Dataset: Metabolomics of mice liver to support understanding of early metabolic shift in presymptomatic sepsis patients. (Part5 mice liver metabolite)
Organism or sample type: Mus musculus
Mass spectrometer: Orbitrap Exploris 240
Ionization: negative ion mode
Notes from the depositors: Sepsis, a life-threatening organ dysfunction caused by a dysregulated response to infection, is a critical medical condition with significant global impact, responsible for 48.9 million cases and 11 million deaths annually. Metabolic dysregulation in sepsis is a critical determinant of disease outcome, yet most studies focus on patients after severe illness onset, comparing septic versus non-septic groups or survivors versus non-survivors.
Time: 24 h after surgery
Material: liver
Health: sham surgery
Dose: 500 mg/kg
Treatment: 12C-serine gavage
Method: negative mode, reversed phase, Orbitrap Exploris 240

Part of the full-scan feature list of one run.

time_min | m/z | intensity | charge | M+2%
6.69 | 370.033 | 9.5e4 | - | -
6.69 | 540.262 | 9.1e4 | - | -
6.69 | 529.300 | 8.3e4 | - | -
6.69 | 371.041 | 7.6e4 | - | -
6.69 | 479.072 | 7.6e4 | - | -
6.69 | 335.065 | 7.5e4 | - | -
6.69 | 401.071 | 7.1e4 | - | -
6.69 | 287.179 | 7.0e4 | - | -
6.69 | 347.092 | 6.7e4 | - | -
6.69 | 900.441 | 6.5e4 | - | -
6.69 | 372.099 | 6.3e4 | - | -
6.69 | 203.087 | 6.2e4 | - | -
6.69 | 269.168 | 6.1e4 | - | -
6.69 | 456.081 | 5.5e4 | - | -
6.69 | 805.912 | 5.4e4 | - | -
6.69 | 786.383 | 4.8e4 | - | -
6.70 | 539.291 | 3.5e5 | - | -
6.70 | 759.405 | 3.4e5 | - | -
6.70 | 505.304 | 2.2e5 | 1 | -
6.70 | 701.892 | 1.4e5 | 2 | -
6.70 | 364.188 | 1.2e5 | - | -
6.70 | 619.307 | 1.1e5 | - | -
6.70 | 487.108 | 1.0e5 | - | -
6.70 | 641.342 | 8.9e4 | - | -
6.70 | 543.307 | 8.7e4 | - | -
6.70 | 373.115 | 7.1e4 | - | -
6.70 | 419.121 | 6.9e4 | - | -
6.70 | 409.091 | 6.1e4 | - | -
6.70 | 283.084 | 5.0e4 | - | -
6.70 | 699.862 | 4.5e4 | - | -
6.71 | 472.174 | 3.0e5 | - | -
6.71 | 366.180 | 2.5e5 | - | -
6.71 | 393.199 | 2.1e5 | 1 | -
6.71 | 286.177 | 1.9e5 | - | -
6.71 | 657.845 | 1.4e5 | 2 | -
6.71 | 503.180 | 9.8e4 | - | -
6.71 | 368.177 | 9.4e4 | - | -
6.71 | 394.158 | 8.8e4 | - | -
6.71 | 389.187 | 8.1e4 | - | -
6.71 | 549.269 | 7.9e4 | - | -
6.71 | 452.183 | 5.3e4 | - | -
6.71 | 436.112 | 4.6e4 | - | -
6.72 | 521.335 | 1.9e5 | - | -
6.72 | 513.254 | 1.5e5 | - | -
6.72 | 608.367 | 1.2e5 | - | -
6.72 | 435.239 | 1.1e5 | - | -
6.74 | 479.299 | 3.0e5 | 1 | -
6.74 | 415.220 | 1.7e5 | - | -
6.74 | 332.165 | 1.4e5 | - | -
6.74 | 406.235 | 1.1e5 | - | -
6.74 | 131.071 | 7.6e4 | - | -
6.74 | 518.333 | 7.5e4 | - | -
6.74 | 405.251 | 7.3e4 | - | -
6.74 | 341.935 | 5.0e4 | - | -
6.75 | 350.172 | 2.5e5 | - | -
6.75 | 371.230 | 2.0e5 | - | -
6.75 | 753.882 | 1.7e5 | 2 | -
6.75 | 225.008 | 1.3e5 | - | -
6.75 | 401.241 | 9.4e4 | - | -
6.75 | 121.029 | 9.3e4 | - | -
6.75 | 227.104 | 9.3e4 | - | -
6.75 | 646.848 | 9.2e4 | - | -
6.75 | 573.326 | 8.3e4 | - | -
6.75 | 426.167 | 7.4e4 | - | -
6.75 | 352.133 | 5.9e4 | - | -
6.75 | 935.797 | 5.4e4 | - | -
6.75 | 969.480 | 4.9e4 | - | -
6.76 | 357.128 | 3.7e5 | - | -
6.76 | 537.294 | 1.9e5 | - | -
6.76 | 879.446 | 1.8e5 | 2 | -
6.76 | 320.162 | 1.4e5 | - | -
6.76 | 413.241 | 1.4e5 | - | -
6.76 | 334.177 | 1.3e5 | - | -
6.76 | 207.012 | 1.1e5 | - | -
6.76 | 300.136 | 8.9e4 | - | -
6.76 | 414.181 | 8.5e4 | - | -
6.76 | 384.250 | 7.3e4 | - | -
6.76 | 451.182 | 7.0e4 | - | -
6.76 | 452.238 | 6.8e4 | - | -
6.76 | 158.082 | 6.2e4 | - | -
6.76 | 374.222 | 6.1e4 | - | -
6.76 | 424.209 | 4.9e4 | - | -
6.76 | 478.212 | 4.8e4 | - | -
6.77 | 784.440 | 3.2e5 | 1 | -
6.77 | 345.143 | 2.6e5 | - | -
6.77 | 377.081 | 2.6e5 | - | -
6.77 | 659.363 | 1.7e5 | - | -
6.77 | 413.131 | 1.6e5 | - | -
6.77 | 367.052 | 1.4e5 | - | -
6.77 | 687.351 | 1.4e5 | - | -
6.77 | 638.357 | 1.0e5 | - | -
6.77 | 445.068 | 8.7e4 | - | -
6.77 | 420.083 | 7.8e4 | - | -
6.77 | 656.366 | 7.4e4 | - | -
6.77 | 403.028 | 7.2e4 | - | -
6.77 | 275.105 | 6.7e4 | - | -
6.78 | 307.130 | 3.0e5 | - | -
6.78 | 360.193 | 2.3e5 | 1 | -
6.78 | 372.214 | 1.4e5 | - | -
6.78 | 624.373 | 1.3e5 | 1 | -
